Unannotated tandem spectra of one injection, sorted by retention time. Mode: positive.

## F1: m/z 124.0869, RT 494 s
ProductMz	I(rel) %
86.345	14.6
124.088	100.0

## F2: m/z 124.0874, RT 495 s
ProductMz	I(rel) %
97.076	18.0
124.088	100.0

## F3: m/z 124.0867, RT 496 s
ProductMz	I(rel) %
79.109	10.8
124.088	100.0

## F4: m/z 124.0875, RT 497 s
ProductMz	I(rel) %
123.092	12.0
124.040	6.0
124.088	100.0

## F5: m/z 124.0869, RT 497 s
ProductMz	I(rel) %
123.094	11.5
124.039	16.7
124.088	100.0
124.122	16.2

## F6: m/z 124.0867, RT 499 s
ProductMz	I(rel) %
123.061	19.7
123.095	10.9
124.088	100.0

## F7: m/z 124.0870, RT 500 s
ProductMz	I(rel) %
113.579	11.7
124.088	100.0

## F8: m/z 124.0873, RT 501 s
ProductMz	I(rel) %
123.090	21.9
124.039	25.8
124.087	100.0
124.122	12.3

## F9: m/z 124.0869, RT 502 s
ProductMz	I(rel) %
123.094	17.6
124.037	20.0
124.087	100.0
124.124	29.6

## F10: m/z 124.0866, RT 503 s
ProductMz	I(rel) %
123.087	13.4
123.966	13.4
124.035	13.4
124.088	100.0

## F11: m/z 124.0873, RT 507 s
ProductMz	I(rel) %
83.063	13.1
124.087	100.0

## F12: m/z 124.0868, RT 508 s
ProductMz	I(rel) %
98.060	22.1
124.088	100.0

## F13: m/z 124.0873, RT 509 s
ProductMz	I(rel) %
107.083	13.6
108.315	2.2
124.089	100.0

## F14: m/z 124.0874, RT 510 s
ProductMz	I(rel) %
123.088	10.3
123.205	7.1
123.307	6.2
124.039	10.3
124.089	100.0

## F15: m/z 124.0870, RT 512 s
ProductMz	I(rel) %
97.880	4.1
124.087	100.0

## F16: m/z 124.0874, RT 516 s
ProductMz	I(rel) %
106.069	9.8
124.087	100.0

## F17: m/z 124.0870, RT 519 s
ProductMz	I(rel) %
81.035	9.5
124.087	100.0

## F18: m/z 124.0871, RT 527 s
ProductMz	I(rel) %
107.063	5.0
124.087	100.0

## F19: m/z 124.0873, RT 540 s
ProductMz	I(rel) %
82.947	6.1
124.088	100.0

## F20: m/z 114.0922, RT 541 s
ProductMz	I(rel) %
111.524	16.0
114.093	100.0

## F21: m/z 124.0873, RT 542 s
ProductMz	I(rel) %
93.956	2.4
124.087	100.0

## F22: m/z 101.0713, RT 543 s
ProductMz	I(rel) %
80.002	20.9
101.071	100.0

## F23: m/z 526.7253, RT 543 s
ProductMz	I(rel) %
127.150	31.8
184.893	12.7
190.898	100.0
191.906	30.0
210.914	22.7
269.304	21.8
308.835	18.2
357.147	17.3
357.173	20.0
359.816	17.3
360.822	18.2
377.906	18.2
471.020	18.2
523.603	34.5

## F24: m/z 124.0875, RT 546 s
ProductMz	I(rel) %
83.056	4.5
124.088	100.0

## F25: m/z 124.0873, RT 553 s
ProductMz	I(rel) %
123.059	4.5
123.092	3.6
123.971	4.1
124.037	11.6
124.088	100.0
124.128	6.4

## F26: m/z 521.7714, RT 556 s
ProductMz	I(rel) %
190.900	100.0
192.913	27.9
208.918	27.9
210.912	34.2
255.973	22.8
265.005	7.6
292.827	24.0
298.350	27.9
309.816	30.4
330.973	31.6
357.196	20.3
382.746	20.3
383.007	26.6
483.227	21.5

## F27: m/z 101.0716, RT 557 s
ProductMz	I(rel) %
100.898	8.5
101.070	100.0
101.098	28.2

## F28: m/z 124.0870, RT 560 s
ProductMz	I(rel) %
88.145	7.0
124.087	100.0

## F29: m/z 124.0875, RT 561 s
ProductMz	I(rel) %
122.944	3.0
123.074	3.8
123.094	10.7
123.118	5.1
123.847	2.1
123.922	2.8
124.042	4.6
124.087	100.0
124.130	3.9

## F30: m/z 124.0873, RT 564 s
ProductMz	I(rel) %
123.091	15.8
123.123	5.6
123.963	7.5
124.017	1.3
124.088	100.0
124.118	4.3

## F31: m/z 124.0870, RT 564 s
ProductMz	I(rel) %
123.094	10.5
124.067	3.8
124.087	100.0
124.121	3.2

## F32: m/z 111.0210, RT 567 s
ProductMz	I(rel) %
110.067	61.1
110.896	88.9
111.068	91.7
111.091	100.0

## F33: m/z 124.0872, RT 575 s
ProductMz	I(rel) %
123.091	11.8
123.829	4.6
124.039	4.0
124.087	100.0
124.117	4.4

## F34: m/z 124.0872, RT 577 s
ProductMz	I(rel) %
107.067	11.1
124.088	100.0

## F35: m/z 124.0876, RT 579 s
ProductMz	I(rel) %
103.046	4.4
124.088	100.0

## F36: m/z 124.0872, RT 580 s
ProductMz	I(rel) %
123.094	37.3
123.969	7.3
124.040	6.8
124.088	100.0
124.129	11.2

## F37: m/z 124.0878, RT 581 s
ProductMz	I(rel) %
107.063	6.7
124.088	100.0

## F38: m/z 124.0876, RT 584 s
ProductMz	I(rel) %
123.094	18.9
123.994	5.2
124.043	5.2
124.089	100.0

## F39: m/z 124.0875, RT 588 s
ProductMz	I(rel) %
123.093	11.6
124.038	10.7
124.088	100.0

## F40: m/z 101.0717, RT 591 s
ProductMz	I(rel) %
100.076	13.3
101.071	100.0
101.337	15.3
101.483	8.0

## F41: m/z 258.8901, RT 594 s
ProductMz	I(rel) %
90.977	100.0
150.050	8.9
190.908	19.6
190.930	11.6
242.172	17.0
257.139	27.7

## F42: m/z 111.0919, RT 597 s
ProductMz	I(rel) %
110.078	27.4
110.860	19.4
110.944	12.9
111.093	100.0

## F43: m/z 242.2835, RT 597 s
ProductMz	I(rel) %
242.141	18.3
242.184	25.0
242.209	18.3
242.257	43.3
242.284	100.0

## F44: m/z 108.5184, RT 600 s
ProductMz	I(rel) %
78.004	29.6
84.004	21.7
87.005	27.8
88.009	25.2
89.963	19.1
90.948	23.5
96.009	28.7
97.011	23.5
98.014	100.0
99.964	19.1
100.019	31.3
106.018	28.7

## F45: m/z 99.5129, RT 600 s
ProductMz	I(rel) %
87.005	54.9
88.006	100.0
88.023	53.5
91.031	40.8
94.116	25.3
97.009	57.8
97.029	54.9
97.955	32.4
97.996	31.0

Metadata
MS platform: maXis
Sample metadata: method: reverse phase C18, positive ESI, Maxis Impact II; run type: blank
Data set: Lululemon clothes study
Repository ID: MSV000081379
